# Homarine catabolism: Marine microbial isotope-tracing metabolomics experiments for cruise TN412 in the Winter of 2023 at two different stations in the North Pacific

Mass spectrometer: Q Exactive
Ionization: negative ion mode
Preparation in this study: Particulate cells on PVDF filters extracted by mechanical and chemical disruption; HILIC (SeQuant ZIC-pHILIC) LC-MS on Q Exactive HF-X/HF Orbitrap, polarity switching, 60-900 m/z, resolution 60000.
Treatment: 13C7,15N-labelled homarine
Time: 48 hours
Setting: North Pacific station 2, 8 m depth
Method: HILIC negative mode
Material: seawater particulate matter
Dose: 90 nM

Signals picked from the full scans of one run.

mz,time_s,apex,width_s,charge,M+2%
61.027,279,6.5e4,16,-,-
94.039,279,5.2e4,6,-,-
194.906,279,5.1e4,22,-,-
218.105,279,4.1e4,6,-,-
213.074,280,1.6e5,10,-,-
368.384,280,4.3e4,8,-,-
122.024,281,1.4e5,33,-,-
101.980,281,4.4e4,38,-,-
114.935,282,4.9e4,11,-,-
96.959,282,4.7e4,12,-,-
154.061,282,4.0e4,10,-,-
155.001,282,1.0e5,16,-,-
377.983,282,6.5e4,10,-,-
61.001,283,4.2e5,8,-,-
311.169,283,4.0e4,10,-,-
665.779,284,7.6e4,24,-,-
632.794,284,6.9e4,17,-,-
61.036,285,6.8e4,11,-,-
76.987,286,2.2e5,8,-,-
134.046,286,1.3e5,7,-,-
85.040,286,6.9e4,16,-,-
149.082,286,6.6e4,20,-,-
76.003,286,6.2e4,6,-,-
96.044,286,5.6e4,17,-,-
149.054,286,4.9e4,9,-,-
473.283,286,4.4e4,33,-,-
64.018,286,4.4e4,14,-,-
141.066,286,4.2e4,28,-,-
132.019,286,4.0e4,20,-,-
146.024,287,4.1e4,10,-,-
200.057,288,6.2e4,85,-,-
172.070,289,4.9e4,63,-,-
134.046,290,2.0e5,4,-,-
84.027,290,1.0e5,27,-,-
137.071,290,5.8e4,46,-,-
110.071,290,4.2e4,22,-,-
72.008,290,4.1e4,14,-,-
87.008,291,1.0e5,24,-,-
139.062,291,4.8e4,29,-,-
61.001,292,2.9e5,9,-,-
116.024,292,1.8e5,35,-,-
89.013,292,1.7e5,27,-,-
197.083,292,5.6e4,5,-,-
131.060,292,4.0e4,5,-,-
76.969,293,3.5e5,108,-,-
227.105,293,8.1e4,6,-,-
121.059,293,7.9e4,17,-,-
61.027,293,7.5e4,17,-,-
179.057,293,6.0e4,18,-,-
238.128,293,5.1e4,62,-,-
149.071,293,4.4e4,22,-,-
131.043,293,4.3e4,37,-,-
255.100,293,4.2e4,6,-,-
61.017,293,3.1e5,9,-,-
61.017,293,1.9e5,5,-,-
134.046,294,4.0e5,6,-,-
214.081,294,1.3e5,11,-,-
117.020,295,8.0e4,29,-,-
66.017,295,4.2e4,15,-,-
121.040,296,2.1e5,27,-,-
94.003,296,9.0e4,7,-,-
187.098,296,4.5e4,18,-,-
337.906,296,4.1e4,7,-,-
103.039,297,1.3e5,18,-,-
143.035,297,6.1e4,33,-,-
293.176,297,5.1e4,22,-,-
61.036,298,5.5e4,9,-,-
134.059,299,7.8e4,23,-,-
205.073,299,5.5e4,21,-,-
189.089,299,5.3e4,17,-,-
242.105,299,5.0e4,19,-,-
134.054,299,4.5e4,17,-,-
128.034,299,4.1e4,6,-,-
213.089,301,1.1e5,24,-,-
61.027,301,6.3e4,10,-,-
72.008,301,5.9e4,18,-,-
191.057,301,5.8e4,39,-,-
151.050,301,5.6e4,31,-,-
164.065,301,5.5e4,17,-,-
146.046,301,5.3e4,17,-,-
229.084,301,4.6e4,21,-,-
175.098,301,4.1e4,10,-,-
197.083,301,3.9e4,11,-,-
152.082,301,3.9e4,7,-,-
134.046,303,4.4e5,6,1,-
107.037,303,1.1e5,27,-,-
191.093,303,9.2e4,27,-,-
125.071,303,6.5e4,73,-,-
241.084,303,5.5e4,8,-,-
115.050,303,5.4e4,75,-,-
147.055,303,4.7e4,33,-,-
178.073,303,4.4e4,39,-,-
135.043,304,1.3e5,32,-,-
225.089,304,1.1e5,24,-,-
237.089,304,5.5e4,29,-,-
103.029,304,4.0e4,25,-,-
159.030,304,4.0e4,26,-,-
212.236,305,4.9e4,9,-,-
160.070,305,4.7e4,24,-,-
129.055,305,4.5e4,54,-,-
129.045,305,4.1e4,18,-,-
211.912,305,5.3e4,10,-,-
131.060,306,4.0e4,13,-,-
266.089,307,4.8e4,21,-,-
96.044,307,4.4e4,24,-,-
83.035,308,5.3e4,10,-,-
73.016,308,5.2e4,40,-,-
124.000,308,4.0e4,27,-,-
119.024,309,1.1e5,53,-,-
166.062,309,7.2e4,28,-,-
114.935,309,5.8e4,8,-,-
176.093,309,5.3e4,32,-,-
632.793,309,5.1e4,13,-,-
685.776,309,4.3e4,15,-,-
213.074,310,1.6e5,15,-,-
115.039,310,1.0e5,26,-,-
61.036,310,6.8e4,20,-,-
239.140,312,5.8e4,137,-,-
138.030,313,9.0e4,6,-,-
112.051,313,7.7e4,21,-,-
184.007,313,5.4e4,10,-,-
151.070,313,4.1e4,16,-,-
82.029,314,4.0e5,12,-,-
199.170,314,4.8e4,43,-,-
228.089,315,8.2e4,43,-,-
93.028,315,5.2e4,33,-,-
136.040,315,4.6e4,16,-,-
110.024,315,4.4e4,8,-,-
80.916,316,4.9e4,35,-,-
133.040,316,1.2e5,30,-,-
213.089,316,1.2e5,17,-,-
665.779,316,5.5e4,7,-,-
241.084,316,4.3e4,4,-,-
117.928,317,5.0e4,48,-,-
74.990,319,7.3e4,15,-,-
250.037,319,3.9e4,19,-,-
293.176,320,6.0e4,19,-,-
93.000,321,3.5e5,14,-,-
138.066,321,2.9e5,45,-,-
198.078,321,2.3e5,12,-,-
161.046,321,1.5e5,11,-,-
187.062,321,1.5e5,27,-,-
158.046,321,1.1e5,71,-,-
210.078,321,1.1e5,18,-,-
201.078,321,9.8e4,12,-,-
196.062,321,8.7e4,11,-,-
155.035,321,7.6e4,4,-,-
189.089,321,6.3e4,10,-,-
199.062,321,6.0e4,6,-,-
112.039,321,5.9e4,61,-,-
164.065,321,5.0e4,30,-,-
377.983,321,4.7e4,56,-,-
152.082,321,4.7e4,14,-,-
119.043,321,4.5e4,15,-,-
164.057,321,4.1e4,21,-,-
61.010,321,3.9e4,7,-,-
142.040,322,8.1e4,8,-,-
137.046,322,6.9e4,36,-,-
178.026,322,6.2e4,9,-,-
61.005,322,6.1e4,29,-,-
178.062,322,5.4e4,45,-,-
193.073,322,5.1e4,30,-,-
146.024,322,4.2e4,18,-,-
68.024,322,4.0e4,11,-,-
149.054,323,4.7e4,13,-,-
115.050,323,4.7e4,24,-,-
229.084,323,4.2e4,12,-,-
632.794,324,6.3e4,5,-,-
241.084,324,4.0e4,8,-,-
61.017,325,3.2e5,5,-,-
108.019,325,1.8e5,13,-,-
230.105,325,6.8e4,57,-,-
166.062,325,6.7e4,8,-,-
179.057,325,4.7e4,25,-,-
134.071,326,2.2e5,13,-,-
173.046,326,1.2e5,13,-,-
123.067,326,1.2e5,14,-,-
164.082,326,1.1e5,42,-,-
94.003,326,5.9e4,24,-,-
139.062,326,5.6e4,17,-,-
134.054,326,4.3e4,11,-,-
151.050,326,4.0e4,21,-,-
187.098,326,3.9e4,8,-,-
114.935,327,4.9e4,15,-,-
165.041,327,4.2e4,28,-,-
473.283,327,4.4e4,28,-,-
243.100,328,5.6e4,18,-,-
665.780,328,5.6e4,13,-,-
176.093,328,4.1e4,9,-,-
184.062,329,1.2e5,31,-,-
79.029,329,1.2e5,13,-,-
211.073,329,7.3e4,51,-,-
149.082,329,7.1e4,25,-,-
72.992,331,4.6e4,23,-,-
184.007,331,4.5e4,10,-,-
103.029,331,4.1e4,7,-,-
122.035,336,2.9e5,8,-,-
146.024,336,3.9e4,6,-,-
135.944,337,1.5e5,43,-,-
129.018,337,5.2e4,6,-,-
101.980,339,7.3e4,34,-,-
207.066,339,5.8e4,38,-,-
145.970,339,4.7e4,8,-,-
87.008,339,4.2e4,16,-,-
117.020,343,9.5e4,8,-,-
199.073,343,6.3e4,8,-,-
61.001,344,3.2e5,19,-,-
84.044,344,1.4e5,14,-,-
94.040,344,7.6e4,21,-,-
171.138,344,5.6e4,27,-,-
237.089,344,4.6e4,13,-,-
122.035,345,3.4e5,5,-,-
90.009,345,3.4e5,28,-,-
144.056,345,2.9e5,14,-,-
96.056,345,2.9e5,103,-,-
116.024,345,2.0e5,3,-,-
174.078,345,1.7e5,8,-,-
160.051,345,1.7e5,12,-,-
76.987,345,1.5e5,14,-,-
216.089,345,1.4e5,7,-,-
185.083,345,1.4e5,8,-,-
210.059,345,1.3e5,17,-,-
213.089,345,1.3e5,17,-,-
156.056,345,1.2e5,14,-,-
176.082,345,1.1e5,11,-,-
117.045,345,9.0e4,15,-,-
93.045,345,8.6e4,26,-,-
203.093,345,7.4e4,12,-,-
187.073,345,7.2e4,27,-,-
119.035,345,6.1e4,16,-,-
485.846,345,4.3e4,15,-,-
207.945,346,6.4e4,16,-,-
212.017,346,5.5e4,136,-,-
80.964,347,4.2e5,56,-,-
62.984,347,1.7e5,13,-,-
61.027,347,8.4e4,15,-,-
379.882,347,7.2e4,16,-,-
184.007,347,5.3e4,23,-,-
61.010,347,5.0e4,9,-,-
61.017,348,3.8e5,17,-,-
212.236,348,5.5e4,23,-,-
226.934,348,4.3e4,18,-,-
114.935,349,6.1e4,22,-,-
72.008,349,5.1e4,37,-,-
283.638,349,4.3e4,212,-,-
214.080,350,1.6e5,62,-,-
313.910,350,9.3e4,13,-,-
273.917,350,6.7e4,16,-,-
157.011,350,5.3e4,10,-,-
112.998,350,5.1e4,7,-,-
157.015,350,2.3e5,323,-,-
138.030,350,5.9e4,5,-,-
196.062,350,5.7e4,5,-,-
164.046,350,4.7e4,4,-,-
159.031,350,4.0e4,8,-,-
61.037,352,4.7e4,11,-,-
137.046,352,4.5e4,6,-,-
199.073,353,5.3e4,22,-,-
199.170,353,5.0e4,65,-,-
140.046,353,4.5e4,10,-,-
149.054,353,4.2e4,9,-,-
237.089,353,4.1e4,7,-,-
178.062,353,4.0e4,8,-,-
72.016,354,5.7e4,34,-,-
143.035,355,5.2e4,8,-,-
239.140,356,6.7e4,22,-,-
214.080,358,1.7e5,81,-,-
347.886,358,1.3e5,17,-,-
293.176,358,5.9e4,17,-,-
112.998,358,4.9e4,15,-,-
546.825,358,4.9e4,14,-,-
311.169,358,4.6e4,5,-,-
367.882,359,1.2e5,12,-,-
824.727,359,4.4e4,15,-,-
135.944,362,1.6e5,83,-,-
212.132,362,5.4e4,151,-,-
272.019,362,5.3e4,19,-,-
612.797,363,8.4e4,16,-,-
152.038,364,6.1e4,12,-,-
473.283,365,5.5e4,67,-,-
114.935,365,5.3e4,19,-,-
250.037,365,4.1e4,7,-,-
377.983,367,4.2e4,16,-,-
165.040,369,4.2e4,5,-,-
61.027,370,5.7e4,9,-,-
96.056,371,2.7e5,27,-,-
134.071,371,1.9e5,26,-,-
121.040,371,1.8e5,26,-,-
104.024,371,1.1e5,25,-,-
117.020,371,6.1e4,12,-,-
85.040,371,5.4e4,28,-,-
147.030,371,5.3e4,14,-,-
146.046,371,4.2e4,10,-,-
76.969,371,4.1e5,103,-,-
61.017,372,2.6e5,5,-,-
213.074,372,1.6e5,12,-,-
91.039,373,8.7e4,16,-,-
211.912,373,6.6e4,4,-,-
170.996,373,4.6e4,37,-,-
79.029,374,7.8e4,30,-,-
122.035,375,4.0e5,22,-,-
125.035,375,1.4e5,26,-,-
112.051,375,1.0e5,5,-,-
135.030,375,8.8e4,15,-,-
188.057,375,7.8e4,29,-,-
187.073,375,7.7e4,11,-,-
138.030,375,7.4e4,14,-,-
72.992,375,6.0e4,14,-,-
61.027,375,5.7e4,7,-,-
110.071,375,5.3e4,13,-,-
178.073,375,5.3e4,19,-,-
99.055,375,5.1e4,19,-,-
115.050,375,4.6e4,17,-,-
151.039,375,4.5e4,15,-,-
93.028,375,4.2e4,11,-,-
113.035,376,8.0e4,26,-,-
281.997,376,5.2e4,20,-,-
142.053,376,4.8e4,18,-,-
329.007,376,4.1e4,10,-,-
137.071,377,5.5e4,16,-,-
110.035,378,3.7e5,25,-,-
108.019,378,2.2e5,20,-,-
97.040,378,2.0e5,19,-,-
69.008,378,1.6e5,26,-,-
84.019,378,1.0e5,7,-,-
137.046,378,6.5e4,7,-,-
72.008,378,6.1e4,34,-,-
109.051,378,5.6e4,20,-,-
151.050,378,3.9e4,10,-,-
99.067,379,1.1e5,24,-,-
161.046,379,9.7e4,27,-,-
501.947,379,4.9e4,23,-,-
76.003,380,4.8e4,23,-,-
131.035,380,4.0e5,23,-,-
171.067,380,3.5e5,20,1,-
173.083,380,1.8e5,21,-,-
143.057,380,1.7e5,23,-,-
172.062,380,1.7e5,20,-,-
290.018,380,1.6e5,22,-,-
116.024,380,1.5e5,17,-,-
133.040,380,1.2e5,16,-,-
184.062,380,9.2e4,20,-,-
142.040,380,8.4e4,9,-,-
172.007,380,6.1e4,14,-,-
169.051,380,4.9e4,33,-,-
61.037,380,4.4e4,15,-,-
95.024,381,3.3e5,26,-,-
65.997,381,3.2e5,20,-,-
138.066,381,2.9e5,27,-,-
111.019,381,2.1e5,10,-,-
189.078,381,1.6e5,23,-,-
161.082,381,1.3e5,22,-,-
174.078,381,1.3e5,14,-,-
92.049,381,1.3e5,52,-,-
136.039,381,1.3e5,23,-,-
84.044,381,1.1e5,19,-,-
213.089,381,9.7e4,7,-,-
98.035,381,9.0e4,26,-,-
110.043,381,8.8e4,19,-,-
164.046,381,8.7e4,15,-,-
139.050,381,7.5e4,25,-,-
166.062,381,7.4e4,20,-,-
125.071,381,6.8e4,14,-,-
237.089,381,6.3e4,25,-,-
150.030,381,5.9e4,20,-,-
176.082,381,5.4e4,28,-,-
196.062,381,5.2e4,32,-,-
119.035,381,5.1e4,24,-,-
143.063,381,5.0e4,13,-,-
218.105,381,5.0e4,23,-,-
110.024,381,4.8e4,28,-,-
224.094,381,4.4e4,13,-,-
78.966,381,4.2e4,19,-,-
182.047,381,4.2e4,14,-,-
170.072,381,4.0e4,4,-,-
144.060,382,4.2e5,23,-,-
224.046,382,1.5e5,25,-,-
330.010,382,1.1e5,25,-,-
93.045,382,5.3e4,26,-,-
243.100,383,6.3e4,17,-,-
228.089,383,6.3e4,15,-,-
227.105,383,6.2e4,12,-,-
121.059,383,4.8e4,34,-,-
201.089,383,4.8e4,15,-,-
189.089,383,4.7e4,9,-,-
193.073,383,4.4e4,26,-,-
122.054,383,4.3e4,11,-,-
179.057,383,4.3e4,25,-,-
395.982,384,8.2e4,9,-,-
223.043,384,5.8e4,21,-,-
229.084,384,5.3e4,11,-,-
108.044,384,3.9e4,11,-,-
204.089,385,6.1e4,29,-,-
289.014,385,4.8e4,20,-,-
76.987,386,1.8e5,10,-,-
93.008,386,1.5e5,19,-,-
154.087,386,6.4e4,81,-,-
191.057,386,5.7e4,29,-,-
178.062,386,4.1e4,23,-,-
131.061,386,4.1e4,12,-,-
